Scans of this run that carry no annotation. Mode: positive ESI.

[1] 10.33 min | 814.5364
m/z|I(rel)
87.043|199
200.119|35
203.128|65
229.139|28
258.166|23
261.168|43
812.058|32
812.568|28
814.536|999

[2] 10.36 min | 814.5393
m/z|I(rel)
87.044|239
203.126|61
261.169|45
306.897|39
814.535|999

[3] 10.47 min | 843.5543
m/z|I(rel)
87.045|220
88.047|33
145.086|29
203.128|59
319.210|32
591.374|25
843.555|999

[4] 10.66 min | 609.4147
m/z|I(rel)
158.966|36
447.293|67
609.415|999

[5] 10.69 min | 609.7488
m/z|I(rel)
87.045|46
175.130|28
216.926|28
313.194|34
447.292|39
467.312|34
496.833|28
505.340|34
609.749|999

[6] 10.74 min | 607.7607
m/z|I(rel)
107.966|616
158.963|490
389.249|490
409.273|999
447.287|766
505.329|694
506.340|532
563.376|742
604.406|580
605.404|838

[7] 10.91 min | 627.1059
m/z|I(rel)
117.091|268
158.964|721
216.922|739
226.949|999
371.240|243
371.738|196
380.245|216
389.245|236
409.770|241
447.293|520
505.340|469
563.376|366
621.416|321
624.032|778
624.430|309
625.432|201

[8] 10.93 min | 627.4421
m/z|I(rel)
117.091|999
158.963|858
216.924|660
218.921|292
223.064|295
226.951|996
233.174|305
331.206|319
355.068|278
371.236|298
380.241|680
389.247|677
409.268|402
447.294|908
449.297|329
467.320|359
505.333|278
525.345|285
563.371|399
564.374|305
621.417|463
624.036|721

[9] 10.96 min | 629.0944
m/z|I(rel)
90.976|27
158.964|41
175.128|33
216.922|19
218.919|36
226.951|57
233.171|29
313.202|40
351.226|29
380.250|30
389.253|40
409.263|50
409.770|29
447.289|59
467.313|29
467.814|26
496.334|28
563.377|44
621.417|28
622.433|21
627.438|20
629.096|999

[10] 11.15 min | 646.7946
m/z|I(rel)
90.975|382
117.090|495
157.102|340
158.965|852
216.921|613
226.953|999
306.898|365
409.260|437
438.289|693
447.290|462
467.307|537
467.817|374
496.324|353
505.337|462
563.377|806
621.413|701

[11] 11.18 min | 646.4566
m/z|I(rel)
117.090|774
158.964|279
175.132|549
186.125|342
226.951|682
302.211|260
313.198|317
351.225|349
371.233|346
380.249|482
389.255|790
409.273|748
429.285|333
438.285|415
445.277|260
447.290|999
466.294|266
467.312|453
503.316|365
505.330|691
563.378|469
621.419|438

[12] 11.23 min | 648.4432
m/z|I(rel)
117.091|32
157.103|24
175.132|30
226.955|36
331.214|21
371.240|33
380.248|27
380.745|25
389.252|40
409.263|28
409.768|20
438.288|30
447.289|66
467.311|26
496.836|27
505.333|33
506.341|20
525.352|23
563.372|34
621.417|35
646.930|28
648.443|999

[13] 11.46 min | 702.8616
m/z|I(rel)
87.042|47
90.977|81
158.965|237
162.997|45
226.951|999
227.954|51
228.952|52
362.926|114
430.921|61
699.949|60
700.470|63

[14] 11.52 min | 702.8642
m/z|I(rel)
158.962|230
226.950|999
294.935|54
362.924|155
430.912|82
699.446|55
700.787|57

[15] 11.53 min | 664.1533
m/z|I(rel)
87.045|303
90.977|240
99.081|258
117.092|267
158.964|536
226.951|999
233.175|208
351.227|314
371.237|269
380.246|528
389.249|438
409.265|576
438.289|331
438.796|220
447.294|502
467.311|297
496.332|225
505.334|609
563.377|561
621.418|425
622.427|277
661.449|283

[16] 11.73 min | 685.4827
m/z|I(rel)
81.031|380
87.044|999
117.092|591
158.965|471
175.132|706
203.126|408
226.953|634
243.941|384
389.201|375
409.276|389
409.767|408
447.291|389
475.284|408
496.831|408
505.339|485
554.375|619
621.422|447
655.426|370
667.459|711
679.463|514
682.192|437

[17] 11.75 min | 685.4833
m/z|I(rel)
87.045|999
115.074|350
117.091|506
157.103|357
158.961|371
226.950|628
243.943|298
380.241|409
389.256|472
400.261|330
409.264|437
438.287|673
447.288|489
467.307|451
487.321|298
496.827|309
505.331|423
506.334|333
563.378|302
671.130|270
679.461|368
683.445|330

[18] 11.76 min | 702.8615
m/z|I(rel)
90.976|92
158.964|329
226.915|48
226.951|999
227.956|58
230.985|54
294.940|57
362.926|160
699.448|64
699.962|50

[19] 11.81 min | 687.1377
m/z|I(rel)
87.044|52
117.090|32
158.963|37
226.955|22
313.197|34
380.252|24
389.253|41
409.268|47
438.286|41
438.789|23
447.287|41
467.307|41
496.336|52
505.332|28
506.340|24
525.349|21
525.853|21
563.376|22
621.419|38
679.457|33
683.437|21
687.136|999

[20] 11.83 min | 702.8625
m/z|I(rel)
90.977|85
158.964|223
226.951|999
294.939|85
298.973|63
362.923|167
430.915|51
699.458|70

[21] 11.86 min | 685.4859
m/z|I(rel)
117.092|557
157.103|396
157.120|437
175.132|583
226.952|557
371.241|440
380.245|670
389.253|761
409.269|733
429.284|408
438.286|550
438.784|425
447.292|675
467.307|987
467.811|723
496.328|920
505.333|999
525.346|507
563.371|610
621.418|656
679.461|922
680.470|463

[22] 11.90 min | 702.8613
m/z|I(rel)
90.977|68
158.965|223
226.950|999
294.940|74
362.929|105
430.908|36
699.452|57

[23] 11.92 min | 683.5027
m/z|I(rel)
117.093|610
175.133|488
226.952|384
371.242|412
380.251|699
380.745|380
389.253|640
409.268|805
409.769|465
438.286|999
438.797|549
447.291|790
467.313|743
467.812|748
496.334|627
496.834|401
505.337|600
554.371|391
563.379|513
583.392|425
621.415|627
679.469|750

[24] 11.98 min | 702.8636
m/z|I(rel)
87.045|135
90.976|111
158.965|354
226.951|999
227.953|63
228.957|65
362.924|102
669.928|44
699.446|71

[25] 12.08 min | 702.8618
m/z|I(rel)
87.043|155
90.975|93
157.122|86
158.964|205
226.951|999
294.936|60
298.967|55
362.923|116
409.263|70
430.909|50
438.285|53
525.851|77
690.141|83
699.448|71

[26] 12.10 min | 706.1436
m/z|I(rel)
81.032|38
87.045|49
90.977|72
158.963|109
200.952|42
216.925|44
226.950|464
380.754|39
409.267|37
409.764|37
448.290|38
563.375|44
687.133|70
704.451|58
706.148|999

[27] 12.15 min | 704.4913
m/z|I(rel)
87.045|152
90.978|135
117.091|178
158.963|233
175.133|74
226.950|999
294.941|119
362.927|195
409.270|83
438.282|154
525.847|95
621.418|126
679.464|97
690.137|94

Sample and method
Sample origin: Mus musculus
Acquired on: maXis
Preparation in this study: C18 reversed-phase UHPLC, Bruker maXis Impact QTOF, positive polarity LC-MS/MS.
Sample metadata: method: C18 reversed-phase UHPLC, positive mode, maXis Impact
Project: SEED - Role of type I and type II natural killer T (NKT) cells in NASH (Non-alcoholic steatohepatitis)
